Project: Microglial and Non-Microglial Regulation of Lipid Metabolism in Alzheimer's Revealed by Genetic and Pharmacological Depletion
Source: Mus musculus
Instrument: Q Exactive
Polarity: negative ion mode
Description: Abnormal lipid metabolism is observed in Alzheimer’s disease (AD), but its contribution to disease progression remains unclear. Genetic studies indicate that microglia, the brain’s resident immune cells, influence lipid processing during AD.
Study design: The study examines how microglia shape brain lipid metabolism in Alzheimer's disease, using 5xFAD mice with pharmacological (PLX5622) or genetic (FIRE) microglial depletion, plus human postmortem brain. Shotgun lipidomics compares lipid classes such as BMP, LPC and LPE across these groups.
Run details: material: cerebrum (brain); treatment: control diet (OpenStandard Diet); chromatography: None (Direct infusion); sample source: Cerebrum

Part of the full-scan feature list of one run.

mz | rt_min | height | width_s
708.937 | 0.36 | 1.7e4 | 5
693.522 | 0.37 | 2.7e4 | 10
744.433 | 0.37 | 2.3e4 | 4
758.494 | 0.37 | 2.3e4 | 6
876.620 | 0.37 | 2.2e4 | 10
680.954 | 0.37 | 2.0e4 | 12
777.357 | 0.37 | 1.9e4 | 7
832.604 | 0.37 | 1.9e4 | 7
635.280 | 0.37 | 1.8e4 | 8
683.469 | 0.37 | 1.7e4 | 6
829.515 | 0.37 | 1.7e4 | 3
644.957 | 0.37 | 1.6e4 | 6
892.484 | 0.38 | 2.7e4 | 25
762.346 | 0.38 | 2.3e4 | 8
850.927 | 0.38 | 2.3e4 | 3
893.534 | 0.38 | 2.2e4 | 22
647.347 | 0.38 | 2.2e4 | 7
587.498 | 0.38 | 2.0e4 | 8
724.498 | 0.38 | 2.0e4 | 10
989.776 | 0.38 | 2.0e4 | 3
713.491 | 0.38 | 2.0e4 | 5
723.977 | 0.38 | 1.9e4 | 4
659.445 | 0.38 | 1.8e4 | 9
610.955 | 0.38 | 1.7e4 | 4
851.524 | 0.38 | 1.6e4 | 5
575.268 | 0.38 | 1.5e4 | 7
617.945 | 0.39 | 2.9e4 | 15
674.374 | 0.39 | 2.5e4 | 23
842.525 | 0.39 | 2.0e4 | 7
795.515 | 0.39 | 1.9e4 | 4
651.274 | 0.39 | 1.5e4 | 5
743.438 | 0.40 | 2.4e4 | 17
835.563 | 0.41 | 2.7e4 | 7
917.485 | 0.41 | 2.6e4 | 20
815.560 | 0.41 | 1.9e4 | 9
659.535 | 0.41 | 1.7e4 | 7
768.390 | 0.41 | 1.7e4 | 2
558.330 | 0.42 | 2.2e4 | 10
766.310 | 0.42 | 2.0e4 | 8
760.985 | 0.43 | 2.6e4 | 13
787.438 | 0.43 | 2.3e4 | 4
821.541 | 0.45 | 2.6e4 | 7
784.984 | 0.45 | 2.4e4 | 3
658.442 | 0.45 | 1.9e4 | 3
926.424 | 0.45 | 1.8e4 | 4
624.353 | 0.45 | 1.7e4 | 4
710.948 | 0.46 | 1.4e4 | 4
662.547 | 0.47 | 1.7e4 | 3
641.946 | 0.48 | 2.8e4 | 5
579.409 | 0.50 | 1.6e4 | 3
842.525 | 0.50 | 2.9e4 | 10
644.555 | 0.50 | 2.9e4 | 6
891.924 | 0.50 | 2.7e4 | 10
774.935 | 0.50 | 2.6e4 | 4
985.816 | 0.50 | 2.6e4 | 15
560.452 | 0.51 | 2.6e4 | 8
861.546 | 0.51 | 2.6e4 | 35
624.951 | 0.51 | 2.5e4 | 5
635.281 | 0.51 | 2.4e4 | 6
705.453 | 0.51 | 2.2e4 | 7
641.536 | 0.51 | 2.2e4 | 24
659.275 | 0.51 | 2.2e4 | 4
753.430 | 0.51 | 2.0e4 | 10
587.498 | 0.51 | 2.0e4 | 5
830.588 | 0.51 | 1.9e4 | 6
770.503 | 0.51 | 1.9e4 | 3
859.930 | 0.51 | 1.8e4 | 3
582.281 | 0.52 | 2.8e4 | 20
744.432 | 0.52 | 2.4e4 | 7
837.580 | 0.53 | 2.5e4 | 8
847.528 | 0.53 | 2.5e4 | 7
838.538 | 0.53 | 2.5e4 | 27
775.529 | 0.53 | 2.4e4 | 7
798.481 | 0.53 | 2.3e4 | 14
567.948 | 0.53 | 2.3e4 | 10
563.204 | 0.53 | 2.0e4 | 12
714.497 | 0.53 | 1.7e4 | 5
725.993 | 0.54 | 2.9e4 | 10
777.560 | 0.54 | 2.8e4 | 19
788.521 | 0.54 | 2.2e4 | 9
581.512 | 0.54 | 2.1e4 | 5
820.481 | 0.54 | 1.9e4 | 6
841.930 | 0.54 | 1.8e4 | 7
887.608 | 0.55 | 2.5e4 | 23
561.216 | 0.55 | 2.1e4 | 15
626.295 | 0.55 | 1.6e4 | 5
786.936 | 0.56 | 2.1e4 | 7
751.503 | 0.57 | 2.6e4 | 13
784.483 | 0.57 | 2.5e4 | 16
770.393 | 0.57 | 2.3e4 | 9
835.563 | 0.57 | 2.2e4 | 5
807.547 | 0.57 | 2.0e4 | 8
766.311 | 0.57 | 1.9e4 | 6
747.494 | 0.57 | 1.7e4 | 10
876.620 | 0.58 | 2.5e4 | 4
805.470 | 0.58 | 2.3e4 | 8
756.934 | 0.58 | 1.9e4 | 4
911.555 | 0.59 | 2.6e4 | 25
862.555 | 0.59 | 2.4e4 | 19
723.475 | 0.59 | 2.0e4 | 4
